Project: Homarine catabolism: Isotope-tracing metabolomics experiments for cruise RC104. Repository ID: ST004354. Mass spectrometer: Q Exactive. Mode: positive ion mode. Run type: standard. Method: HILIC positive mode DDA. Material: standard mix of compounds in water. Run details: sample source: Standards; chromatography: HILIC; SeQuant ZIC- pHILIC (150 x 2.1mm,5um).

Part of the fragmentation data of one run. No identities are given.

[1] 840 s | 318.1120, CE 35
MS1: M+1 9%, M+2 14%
peak(201.0068, 5)
peak(219.0171, 11)
peak(219.2627, 4)
peak(230.0332, 15)
peak(248.0437, 38)
peak(254.0329, 26)
peak(268.0489, 9)
peak(270.0643, 22)
peak(272.0435, 17)
peak(272.0795, 16)
peak(286.0591, 5)
peak(288.0749, 18)
peak(290.0904, 77)
peak(295.0958, 79)
peak(313.1064, 100)
peak(318.1117, 18)

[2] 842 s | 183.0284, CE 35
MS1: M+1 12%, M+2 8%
peak(110.0717, 5)
peak(118.9861, 4)
peak(135.9998, 4)
peak(136.9964, 87)
peak(154.0102, 5)
peak(155.0068, 100)
peak(160.0123, 35)
peak(178.0228, 51)
peak(183.0284, 4)

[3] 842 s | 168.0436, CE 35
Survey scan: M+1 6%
peak(84.0120, 9)
peak(102.0224, 76)
peak(120.0327, 61)
peak(122.0120, 31)
peak(125.0380, 8)
peak(140.0224, 14)
peak(143.0487, 5)
peak(145.0278, 100)
peak(163.0207, 7)
peak(163.0383, 32)
peak(168.0438, 16)

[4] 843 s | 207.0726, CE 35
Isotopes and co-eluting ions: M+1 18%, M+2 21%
peak(65.9044, 5)
peak(100.0247, 26)
peak(109.1508, 6)
peak(118.0353, 17)
peak(120.0145, 13)
peak(143.0302, 100)
peak(161.0300, 5)
peak(161.0407, 31)
peak(166.0465, 17)
peak(184.0454, 6)
peak(198.9716, 7)

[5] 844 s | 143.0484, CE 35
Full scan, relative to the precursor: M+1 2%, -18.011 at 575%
peak(60.9584, 63)
peak(69.0885, 26)
peak(88.9274, 26)
peak(100.0248, 34)
peak(100.1125, 30)
peak(102.0221, 77)
peak(118.0351, 80)
peak(120.0235, 54)
peak(120.0326, 93)
peak(134.8815, 25)
peak(136.0453, 48)
peak(137.9978, 100)

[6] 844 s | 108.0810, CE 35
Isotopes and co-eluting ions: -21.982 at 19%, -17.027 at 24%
peak(65.9967, 2)
peak(78.0372, 2)
peak(97.9791, 1)
peak(108.0811, 100)

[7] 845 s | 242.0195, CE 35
peak(133.9671, 5)
peak(151.9773, 9)
peak(174.9564, 5)
peak(177.9768, 5)
peak(180.1741, 6)
peak(194.9868, 21)
peak(195.9876, 100)
peak(210.9643, 6)
peak(212.9977, 26)
peak(213.9983, 92)
peak(218.0032, 6)
peak(218.9664, 32)
peak(219.0038, 46)
peak(226.1802, 9)
peak(226.9799, 5)
peak(236.0144, 7)
peak(237.0145, 40)
peak(242.0202, 11)

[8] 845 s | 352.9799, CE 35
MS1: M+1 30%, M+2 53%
peak(90.0147, 10)
peak(109.8770, 11)
peak(127.1443, 11)
peak(156.8146, 11)
peak(192.9897, 100)
peak(210.9999, 90)
peak(216.0055, 70)
peak(234.0155, 68)
peak(239.0213, 35)
peak(301.9745, 21)
peak(326.8852, 12)

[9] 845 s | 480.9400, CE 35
peak(56.0599, 10)
peak(81.9980, 9)
peak(128.1443, 11)
peak(216.1358, 100)
peak(232.9697, 13)
peak(250.9795, 51)
peak(259.0427, 10)
peak(259.0583, 9)
peak(273.7130, 10)
peak(273.7297, 12)
peak(273.9620, 20)
peak(273.9948, 46)
peak(293.6792, 10)
peak(299.9735, 11)
peak(313.9073, 10)
peak(383.9217, 11)
peak(464.3094, 11)

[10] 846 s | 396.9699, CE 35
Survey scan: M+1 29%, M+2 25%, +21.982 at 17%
peak(63.0377, 21)
peak(71.8876, 20)
peak(87.8755, 18)
peak(180.9807, 22)
peak(192.9893, 92)
peak(210.9999, 81)
peak(213.8844, 23)
peak(216.0060, 100)
peak(234.0163, 66)
peak(239.0213, 39)
peak(273.2606, 20)
peak(274.9610, 25)
peak(301.9747, 37)
peak(326.8854, 31)
peak(339.7438, 26)
peak(350.0879, 26)
peak(370.8995, 26)
peak(377.6603, 22)

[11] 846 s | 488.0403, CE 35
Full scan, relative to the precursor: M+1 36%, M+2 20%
peak(115.1367, 5)
peak(122.0714, 31)
peak(126.0373, 66)
peak(135.0134, 5)
peak(227.0127, 6)
peak(227.0268, 9)
peak(242.0162, 5)
peak(260.0280, 10)
peak(321.9833, 26)
peak(339.9939, 40)
peak(351.4228, 5)
peak(358.0054, 7)
peak(361.9709, 7)
peak(375.9606, 5)
peak(447.0159, 5)
peak(465.0245, 100)
peak(488.0404, 16)

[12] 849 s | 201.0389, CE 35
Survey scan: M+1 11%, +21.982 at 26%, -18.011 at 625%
peak(57.0707, 7)
peak(134.9989, 12)
peak(136.9590, 29)
peak(136.9964, 56)
peak(153.0095, 18)
peak(154.9692, 58)
peak(154.9987, 11)
peak(155.0070, 61)
peak(160.0123, 58)
peak(172.9800, 17)
peak(176.0257, 11)
peak(177.9852, 13)
peak(178.0044, 17)
peak(178.0226, 100)
peak(183.0282, 10)
peak(195.9876, 12)
peak(196.0123, 7)
peak(201.0392, 16)

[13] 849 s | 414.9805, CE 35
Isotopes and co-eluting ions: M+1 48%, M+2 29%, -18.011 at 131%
peak(63.9586, 11)
peak(119.0858, 63)
peak(153.0471, 14)
peak(205.0808, 15)
peak(208.8726, 13)
peak(210.9642, 16)
peak(217.2431, 100)
peak(230.7621, 14)
peak(251.9803, 53)
peak(254.9747, 19)
peak(274.9966, 21)
peak(344.8848, 21)

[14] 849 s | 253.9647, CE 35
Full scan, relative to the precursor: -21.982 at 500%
peak(196.1032, 5)
peak(204.2000, 5)
peak(212.9381, 100)
peak(226.9875, 6)
peak(230.9486, 92)
peak(240.8112, 5)
peak(248.9467, 63)
peak(253.9650, 22)

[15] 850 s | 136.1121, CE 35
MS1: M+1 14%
peak(121.0888, 2)
peak(136.1121, 100)

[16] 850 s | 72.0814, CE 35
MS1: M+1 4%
peak(55.0550, 15)
peak(57.0581, 5)
peak(72.0815, 100)

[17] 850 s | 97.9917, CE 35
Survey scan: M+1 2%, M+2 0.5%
peak(56.9656, 100)

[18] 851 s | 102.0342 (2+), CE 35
peak(56.9656, 63)
peak(58.0659, 11)
peak(60.9584, 100)
peak(67.5106, 23)
peak(68.7027, 5)
peak(70.0132, 5)
peak(71.5192, 5)
peak(74.0607, 14)
peak(74.0971, 21)
peak(76.5156, 8)
peak(79.0185, 80)
peak(84.0450, 14)
peak(84.0813, 5)
peak(88.0237, 43)
peak(90.5264, 16)
peak(97.0077, 5)
peak(99.5317, 8)
peak(171.8449, 5)

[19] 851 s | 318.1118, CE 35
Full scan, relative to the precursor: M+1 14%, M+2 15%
peak(201.0065, 8)
peak(219.0175, 8)
peak(230.0330, 16)
peak(248.0438, 40)
peak(254.0333, 25)
peak(268.0486, 8)
peak(270.0646, 22)
peak(272.0437, 14)
peak(272.0801, 18)
peak(286.0594, 5)
peak(288.0746, 17)
peak(290.0905, 75)
peak(295.0959, 74)
peak(313.1064, 100)
peak(318.1117, 19)

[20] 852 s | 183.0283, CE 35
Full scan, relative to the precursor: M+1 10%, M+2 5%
peak(110.0716, 5)
peak(118.9862, 4)
peak(135.9998, 4)
peak(136.9964, 86)
peak(154.0102, 5)
peak(155.0069, 100)
peak(160.0123, 33)
peak(178.0229, 54)
peak(183.0285, 4)

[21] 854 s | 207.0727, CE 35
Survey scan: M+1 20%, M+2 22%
peak(82.0144, 8)
peak(100.0248, 27)
peak(118.0350, 21)
peak(120.0143, 18)
peak(129.8548, 6)
peak(143.0302, 100)
peak(159.9268, 6)
peak(161.0290, 8)
peak(161.0408, 29)
peak(166.0461, 16)
peak(179.8600, 6)
peak(184.0457, 8)
peak(202.0560, 7)

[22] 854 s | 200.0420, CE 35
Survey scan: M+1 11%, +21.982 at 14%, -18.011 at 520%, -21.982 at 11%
peak(99.9711, 8)
peak(129.1331, 8)
peak(132.9658, 10)
peak(132.9909, 9)
peak(134.9989, 12)
peak(135.9997, 68)
peak(150.9764, 22)
peak(152.9739, 25)
peak(153.0094, 19)
peak(154.0103, 67)
peak(158.0148, 12)
peak(159.0155, 60)
peak(170.9844, 10)
peak(176.0255, 11)
peak(177.0264, 100)
peak(182.0320, 10)
peak(194.9868, 43)
peak(200.0419, 20)

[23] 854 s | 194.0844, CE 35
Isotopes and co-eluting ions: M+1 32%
peak(58.0659, 12)
peak(59.0499, 2)
peak(71.0736, 6)
peak(72.0815, 60)
peak(123.0112, 23)
peak(135.0441, 38)
peak(141.0216, 4)
peak(147.0803, 6)
peak(149.0598, 3)
peak(166.0563, 3)
peak(171.0615, 6)
peak(194.0845, 100)

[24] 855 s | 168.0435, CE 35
peak(84.0119, 8)
peak(102.0223, 76)
peak(120.0327, 58)
peak(122.0119, 32)
peak(125.0380, 7)
peak(140.0223, 16)
peak(143.0484, 5)
peak(145.0277, 100)
peak(163.0200, 7)
peak(163.0382, 34)
peak(168.0436, 15)

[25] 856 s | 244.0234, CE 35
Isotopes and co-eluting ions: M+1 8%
peak(59.0610, 5)
peak(82.0143, 4)
peak(100.0247, 45)
peak(118.0351, 27)
peak(143.0814, 8)
peak(179.9809, 50)
peak(197.9918, 100)
peak(202.9968, 18)
peak(215.9558, 9)
peak(219.2649, 11)
peak(221.0087, 18)
peak(226.1796, 8)
peak(233.9671, 13)
peak(238.9350, 6)
peak(238.9718, 14)
peak(244.0244, 6)

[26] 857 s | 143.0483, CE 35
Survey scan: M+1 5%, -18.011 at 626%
peak(60.9584, 84)
peak(100.1125, 63)
peak(102.0223, 100)
peak(118.0353, 99)
peak(119.9879, 50)
peak(120.0238, 42)
peak(120.0326, 81)
peak(130.0908, 33)
peak(136.0454, 66)
peak(137.9981, 91)

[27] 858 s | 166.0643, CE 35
peak(82.0144, 25)
peak(84.0119, 12)
peak(100.0248, 82)
peak(102.0040, 9)
peak(102.0223, 62)
peak(118.0351, 35)
peak(120.0144, 29)
peak(120.0327, 40)
peak(125.0197, 7)
peak(125.0380, 5)
peak(138.0249, 6)
peak(138.0430, 4)
peak(143.0302, 100)
peak(161.0407, 25)
peak(161.0588, 5)

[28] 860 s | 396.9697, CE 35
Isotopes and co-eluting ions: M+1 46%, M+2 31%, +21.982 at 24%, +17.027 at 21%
peak(56.9651, 26)
peak(68.9032, 25)
peak(83.9789, 26)
peak(86.0040, 25)
peak(97.0706, 27)
peak(107.0360, 27)
peak(108.9008, 29)
peak(125.8339, 26)
peak(157.1408, 24)
peak(162.9610, 23)
peak(192.9896, 100)
peak(211.0000, 89)
peak(216.0054, 85)
peak(234.0157, 53)
peak(239.0211, 73)
peak(299.1361, 32)
peak(382.7079, 30)

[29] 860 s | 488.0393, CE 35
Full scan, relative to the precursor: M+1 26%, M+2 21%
peak(99.0269, 6)
peak(122.0713, 40)
peak(126.0373, 61)
peak(242.0172, 4)
peak(260.0279, 12)
peak(321.9844, 25)
peak(339.9942, 42)
peak(361.9709, 9)
peak(447.0136, 9)
peak(465.0241, 100)
peak(488.0397, 11)

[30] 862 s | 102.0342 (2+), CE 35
peak(56.0502, 5)
peak(56.9656, 44)
peak(58.0659, 8)
peak(60.9584, 100)
peak(67.5106, 18)
peak(70.0132, 8)
peak(72.0814, 4)
peak(74.0608, 13)
peak(74.0971, 17)
peak(76.5157, 16)
peak(79.0185, 58)
peak(84.0451, 13)
peak(88.0237, 33)
peak(90.5264, 6)
peak(97.0081, 11)
peak(99.5316, 8)
peak(120.0236, 5)

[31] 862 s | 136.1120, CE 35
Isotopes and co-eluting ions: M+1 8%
peak(121.0889, 2)
peak(136.1121, 100)

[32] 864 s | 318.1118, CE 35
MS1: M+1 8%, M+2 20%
peak(146.0662, 5)
peak(201.0067, 7)
peak(219.0169, 10)
peak(230.0332, 16)
peak(248.0437, 56)
peak(254.0332, 26)
peak(268.0486, 11)
peak(270.0644, 23)
peak(272.0439, 15)
peak(272.0803, 21)
peak(286.0593, 6)
peak(288.0751, 18)
peak(289.9241, 11)
peak(290.0905, 85)
peak(294.9279, 7)
peak(295.0960, 85)
peak(313.1065, 100)
peak(318.1117, 19)

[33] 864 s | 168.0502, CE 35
peak(84.0119, 8)
peak(102.0223, 83)
peak(104.0016, 5)
peak(120.0327, 67)
peak(122.0119, 34)
peak(125.0380, 7)
peak(140.0223, 15)
peak(143.0486, 6)
peak(145.0278, 100)
peak(163.0202, 7)
peak(163.0382, 35)

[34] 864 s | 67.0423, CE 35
peak(61.3345, 100)
peak(63.8042, 93)
peak(64.2036, 95)

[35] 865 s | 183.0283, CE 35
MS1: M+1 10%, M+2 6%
peak(110.0717, 5)
peak(118.9861, 5)
peak(135.9998, 4)
peak(136.9964, 83)
peak(154.0102, 5)
peak(155.0068, 100)
peak(160.0123, 32)
peak(178.0228, 49)
peak(183.0282, 4)

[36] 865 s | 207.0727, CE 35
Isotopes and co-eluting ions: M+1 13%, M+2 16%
peak(68.9733, 6)
peak(78.0161, 5)
peak(99.9867, 5)
peak(100.0247, 33)
peak(102.0224, 7)
peak(118.0350, 23)
peak(120.0143, 19)
peak(138.0246, 10)
peak(143.0302, 100)
peak(161.0294, 14)
peak(161.0408, 28)
peak(162.9901, 5)
peak(166.0462, 22)
peak(184.0454, 10)
peak(198.9703, 6)
peak(201.9848, 11)

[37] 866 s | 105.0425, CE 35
peak(59.0692, 93)
peak(87.0638, 97)
peak(97.0564, 76)
peak(105.0447, 100)

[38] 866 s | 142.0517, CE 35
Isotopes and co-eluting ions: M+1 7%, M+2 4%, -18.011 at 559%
peak(61.9260, 9)
peak(66.0189, 8)
peak(77.9055, 9)
peak(101.0253, 16)
peak(119.0358, 16)
peak(136.9963, 100)

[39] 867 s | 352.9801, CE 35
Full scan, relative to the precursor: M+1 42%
peak(76.9961, 15)
peak(122.0715, 21)
peak(192.9898, 83)
peak(210.9997, 54)
peak(216.0055, 100)
peak(226.9743, 18)
peak(226.9865, 18)
peak(234.0160, 71)
peak(237.0131, 17)
peak(239.0213, 41)

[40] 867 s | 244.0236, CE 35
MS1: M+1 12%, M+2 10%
peak(82.0144, 7)
peak(100.0248, 41)
peak(118.0351, 27)
peak(179.9811, 44)
peak(197.9918, 100)
peak(202.9970, 20)
peak(215.9566, 11)
peak(221.0078, 25)
peak(233.9670, 12)
peak(238.9725, 11)

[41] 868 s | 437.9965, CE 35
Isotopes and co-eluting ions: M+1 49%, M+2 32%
peak(51.0734, 27)
peak(86.9993, 29)
peak(89.0603, 36)
peak(142.9753, 30)
peak(179.8878, 27)
peak(199.1495, 32)
peak(216.0046, 44)
peak(226.9949, 42)
peak(239.1489, 45)
peak(274.9603, 100)
peak(386.2859, 31)

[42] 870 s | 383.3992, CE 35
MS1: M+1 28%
peak(55.0514, 49)
peak(78.9700, 40)
peak(193.1333, 71)
peak(248.9471, 97)
peak(266.9576, 100)
peak(267.9577, 51)
peak(282.9348, 49)
peak(289.9019, 41)
peak(301.9760, 67)
peak(310.9067, 67)
peak(337.9111, 45)
peak(363.0153, 47)

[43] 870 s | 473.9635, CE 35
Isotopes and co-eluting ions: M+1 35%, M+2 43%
peak(52.0424, 63)
peak(58.9014, 56)
peak(69.0862, 56)
peak(78.0565, 59)
peak(95.0156, 61)
peak(120.0968, 62)
peak(120.9927, 70)
peak(227.0026, 100)
peak(227.0144, 69)
peak(295.9622, 71)
peak(363.4454, 61)

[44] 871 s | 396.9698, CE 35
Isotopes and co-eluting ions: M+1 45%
peak(54.9083, 8)
peak(65.9771, 10)
peak(78.0366, 11)
peak(100.9300, 10)
peak(152.1681, 9)
peak(172.9986, 9)
peak(192.9896, 24)
peak(210.9996, 19)
peak(215.1510, 100)
peak(215.1640, 21)
peak(216.0056, 22)
peak(234.0158, 24)
peak(239.0215, 19)
peak(382.4548, 11)

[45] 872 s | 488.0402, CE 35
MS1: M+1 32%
peak(77.9032, 4)
peak(122.0714, 45)
peak(126.0373, 66)
peak(218.1170, 20)
peak(260.0286, 9)
peak(321.9836, 23)
peak(325.3293, 4)
peak(339.9943, 38)
peak(343.9595, 6)
peak(358.0059, 6)
peak(361.9709, 12)
peak(447.0154, 6)
peak(465.0244, 100)
peak(483.0341, 6)
peak(488.0394, 13)

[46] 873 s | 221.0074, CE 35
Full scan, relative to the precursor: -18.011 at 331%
peak(100.0247, 39)
peak(118.0351, 35)
peak(136.0457, 20)
peak(156.9808, 65)
peak(161.0958, 20)
peak(162.0995, 57)
peak(174.9915, 100)
peak(179.9811, 61)
peak(192.9492, 15)
peak(192.9892, 32)
peak(194.9403, 73)
peak(197.9747, 19)
peak(197.9920, 93)
peak(198.0077, 36)
peak(210.9995, 18)
peak(212.9512, 21)
peak(216.0028, 28)
peak(221.0077, 22)

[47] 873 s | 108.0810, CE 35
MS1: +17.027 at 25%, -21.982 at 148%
peak(53.9268, 1)
peak(75.0955, 2)
peak(77.8882, 2)
peak(86.0392, 2)
peak(108.0811, 100)

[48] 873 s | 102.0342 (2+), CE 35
peak(56.9655, 56)
peak(57.0706, 6)
peak(58.0658, 8)
peak(59.0611, 5)
peak(60.9584, 100)
peak(67.5106, 23)
peak(70.0132, 9)
peak(74.0606, 13)
peak(74.0971, 20)
peak(76.5157, 14)
peak(78.3482, 4)
peak(79.0185, 52)
peak(81.5212, 5)
peak(84.0449, 11)
peak(88.0237, 52)
peak(90.5264, 12)
peak(97.0080, 9)
peak(127.9739, 5)

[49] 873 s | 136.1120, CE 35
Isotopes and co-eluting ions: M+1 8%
peak(121.0888, 2)
peak(136.1121, 100)

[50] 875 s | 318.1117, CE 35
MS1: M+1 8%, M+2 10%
peak(201.0070, 7)
peak(216.1172, 5)
peak(216.1303, 10)
peak(219.0171, 10)
peak(230.0329, 18)
peak(248.0436, 46)
peak(254.0329, 27)
peak(268.0485, 9)
peak(270.0642, 21)
peak(272.0438, 15)
peak(272.0798, 20)
peak(286.0593, 7)
peak(288.0747, 16)
peak(289.9247, 5)
peak(290.0904, 75)
peak(295.0959, 72)
peak(313.1064, 100)
peak(318.1116, 21)

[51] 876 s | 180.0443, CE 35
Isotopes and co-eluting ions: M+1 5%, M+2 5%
peak(116.9886, 9)
peak(134.9989, 100)
peak(153.0094, 93)
peak(158.0149, 34)
peak(176.0255, 50)

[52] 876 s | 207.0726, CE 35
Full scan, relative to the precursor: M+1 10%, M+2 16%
peak(51.9189, 4)
peak(62.0739, 5)
peak(65.8990, 5)
peak(100.0247, 28)
peak(118.0353, 13)
peak(119.0630, 6)
peak(120.0147, 8)
peak(123.0404, 5)
peak(143.0302, 100)
peak(154.8797, 5)
peak(161.0297, 6)
peak(161.0407, 28)
peak(166.0465, 13)
peak(184.9283, 5)
peak(198.9710, 7)

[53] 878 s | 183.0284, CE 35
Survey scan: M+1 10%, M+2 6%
peak(110.0716, 4)
peak(118.9860, 4)
peak(136.9963, 82)
peak(154.0101, 4)
peak(155.0068, 100)
peak(160.0123, 31)
peak(178.0227, 49)
peak(183.0282, 4)

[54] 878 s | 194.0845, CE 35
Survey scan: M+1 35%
peak(58.0660, 10)
peak(71.0736, 5)
peak(72.0815, 59)
peak(123.0113, 22)
peak(135.0442, 37)
peak(141.0218, 5)
peak(147.0804, 7)
peak(149.0601, 3)
peak(171.0617, 6)
peak(189.0720, 3)
peak(194.0848, 100)

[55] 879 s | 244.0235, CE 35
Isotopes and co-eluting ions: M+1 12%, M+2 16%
peak(100.0248, 37)
peak(118.0352, 25)
peak(177.0268, 4)
peak(179.9811, 43)
peak(197.9919, 100)
peak(202.9970, 18)
peak(214.9562, 4)
peak(215.9565, 9)
peak(221.0080, 21)
peak(226.1802, 6)
peak(233.9670, 12)
peak(238.9359, 4)
peak(238.9728, 10)

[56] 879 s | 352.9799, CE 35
peak(74.0015, 13)
peak(79.9204, 11)
peak(89.0331, 14)
peak(101.0036, 12)
peak(127.1466, 12)
peak(146.1101, 12)
peak(192.9896, 94)
peak(210.9998, 82)
peak(216.0056, 100)
peak(218.8271, 56)
peak(234.0159, 63)
peak(239.0208, 46)

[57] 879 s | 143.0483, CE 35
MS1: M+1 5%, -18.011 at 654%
peak(60.9584, 73)
peak(100.0247, 26)
peak(100.1125, 49)
peak(102.0223, 78)
peak(118.0352, 72)
peak(120.0237, 51)
peak(120.0327, 64)
peak(129.0766, 29)
peak(136.0456, 86)
peak(137.9977, 100)

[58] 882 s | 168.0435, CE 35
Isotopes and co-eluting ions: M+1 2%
peak(84.0119, 10)
peak(102.0223, 76)
peak(104.0014, 5)
peak(120.0326, 64)
peak(122.0119, 32)
peak(125.0380, 7)
peak(140.0222, 15)
peak(143.0486, 7)
peak(145.0277, 100)
peak(163.0203, 6)
peak(163.0383, 35)
peak(168.0436, 16)

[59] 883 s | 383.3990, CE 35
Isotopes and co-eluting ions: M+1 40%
peak(72.0500, 22)
peak(78.0620, 22)
peak(105.0360, 20)
peak(159.8644, 22)
peak(193.1335, 43)
peak(200.0024, 21)
peak(204.8881, 22)
peak(219.2765, 100)
peak(224.2046, 23)
peak(266.9575, 97)
peak(267.9583, 29)
peak(270.7130, 19)
peak(290.9247, 34)
peak(308.9353, 42)
peak(312.1971, 21)
peak(312.9467, 27)
peak(333.1048, 21)

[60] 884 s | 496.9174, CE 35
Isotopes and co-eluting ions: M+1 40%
peak(56.0065, 18)
peak(77.0269, 16)
peak(89.0747, 17)
peak(127.1025, 17)
peak(209.9795, 20)
peak(227.0034, 19)
peak(248.9474, 48)
peak(266.9576, 100)
peak(272.2137, 19)
peak(289.9728, 20)
peak(414.4417, 19)

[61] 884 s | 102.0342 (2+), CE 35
peak(56.0502, 5)
peak(56.9656, 56)
peak(58.0659, 9)
peak(60.9584, 100)
peak(67.5106, 18)
peak(70.0133, 6)
peak(72.0816, 6)
peak(74.0607, 13)
peak(74.0971, 24)
peak(76.5158, 12)
peak(79.0185, 75)
peak(84.0450, 11)
peak(88.0237, 45)
peak(90.5264, 15)
peak(97.0081, 6)
peak(97.0289, 5)
peak(99.5315, 7)
peak(120.0325, 7)

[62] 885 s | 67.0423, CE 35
peak(53.3874, 89)
peak(55.1216, 86)
peak(56.5013, 81)
peak(61.5660, 100)
peak(63.4440, 90)

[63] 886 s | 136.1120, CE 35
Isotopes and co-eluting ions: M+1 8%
peak(121.0889, 2)
peak(136.1121, 100)

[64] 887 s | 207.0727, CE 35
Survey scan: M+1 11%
peak(60.9127, 7)
peak(64.9956, 7)
peak(69.0318, 6)
peak(89.0381, 7)
peak(89.9986, 6)
peak(100.0248, 44)
peak(118.0352, 21)
peak(120.0144, 13)
peak(124.0090, 6)
peak(143.0301, 100)
peak(160.1400, 7)
peak(161.0297, 9)
peak(161.0409, 38)
peak(166.0462, 20)
peak(184.0457, 12)
peak(198.9710, 9)

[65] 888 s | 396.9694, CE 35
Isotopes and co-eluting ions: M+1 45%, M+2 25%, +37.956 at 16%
peak(150.8349, 20)
peak(192.9894, 87)
peak(211.0001, 69)
peak(216.0054, 77)
peak(219.9395, 100)
peak(234.0156, 63)
peak(239.0215, 25)
peak(313.1554, 24)
peak(370.8978, 30)

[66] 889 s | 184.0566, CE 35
peak(117.0512, 26)
peak(118.0351, 25)
peak(119.9877, 11)
peak(135.0615, 29)
peak(136.0455, 23)
peak(136.9964, 35)
peak(137.9973, 88)
peak(143.0302, 19)
peak(143.0486, 9)
peak(155.0069, 36)
peak(156.0078, 100)
peak(161.0135, 36)
peak(161.0406, 42)
peak(161.0591, 9)
peak(178.0228, 15)
peak(179.0239, 51)
peak(179.0512, 17)
peak(184.0570, 7)

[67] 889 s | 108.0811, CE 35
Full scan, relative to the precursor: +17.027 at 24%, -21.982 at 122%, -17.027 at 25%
peak(68.9968, 2)
peak(91.0887, 2)
peak(93.9685, 2)
peak(108.0811, 100)

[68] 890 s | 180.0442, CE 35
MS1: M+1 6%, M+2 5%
peak(116.9885, 10)
peak(134.9989, 100)
peak(153.0094, 93)
peak(158.0149, 34)
peak(176.0254, 53)

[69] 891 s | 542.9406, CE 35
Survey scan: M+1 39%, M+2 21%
peak(144.1118, 28)
peak(166.8355, 30)
peak(222.0918, 31)
peak(225.1076, 29)
peak(227.0216, 34)
peak(250.9793, 100)
peak(273.9982, 43)
peak(291.9608, 37)
peak(331.9743, 29)
peak(424.1609, 36)
peak(474.0808, 35)

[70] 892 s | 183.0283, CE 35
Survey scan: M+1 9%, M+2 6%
peak(118.9861, 4)
peak(135.9997, 4)
peak(136.9963, 83)
peak(154.0102, 4)
peak(155.0068, 100)
peak(160.0123, 33)
peak(178.0228, 54)

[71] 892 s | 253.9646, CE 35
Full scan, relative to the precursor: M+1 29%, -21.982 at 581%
peak(63.9381, 5)
peak(83.0861, 5)
peak(154.0108, 6)
peak(160.0255, 6)
peak(172.7916, 5)
peak(196.7873, 4)
peak(212.9383, 89)
peak(230.9488, 100)
peak(248.9469, 55)
peak(253.9646, 8)

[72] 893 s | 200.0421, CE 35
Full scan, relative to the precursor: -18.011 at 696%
peak(132.9660, 17)
peak(134.0123, 11)
peak(134.9989, 13)
peak(135.9920, 12)
peak(135.9998, 52)
peak(150.9764, 26)
peak(151.9773, 10)
peak(152.9740, 23)
peak(153.0094, 21)
peak(153.9727, 9)
peak(154.0103, 68)
peak(159.0156, 52)
peak(168.9870, 9)
peak(176.0257, 10)
peak(177.0262, 100)
peak(182.0320, 11)
peak(194.9871, 47)
peak(200.0424, 13)

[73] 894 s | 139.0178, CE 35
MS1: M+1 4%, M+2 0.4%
peak(56.9655, 100)
peak(65.9583, 7)
peak(76.0164, 7)
peak(97.9918, 15)
peak(116.0021, 10)
peak(128.0818, 8)
peak(134.0128, 10)

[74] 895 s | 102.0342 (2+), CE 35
peak(56.0503, 5)
peak(56.9655, 57)
peak(58.0658, 7)
peak(60.9584, 100)
peak(67.5106, 21)
peak(70.0131, 8)
peak(74.0607, 16)
peak(74.0971, 16)
peak(76.5157, 11)
peak(79.0185, 58)
peak(84.0450, 10)
peak(88.0237, 36)
peak(90.5263, 12)
peak(97.0080, 11)
peak(99.5316, 6)
peak(120.0325, 5)
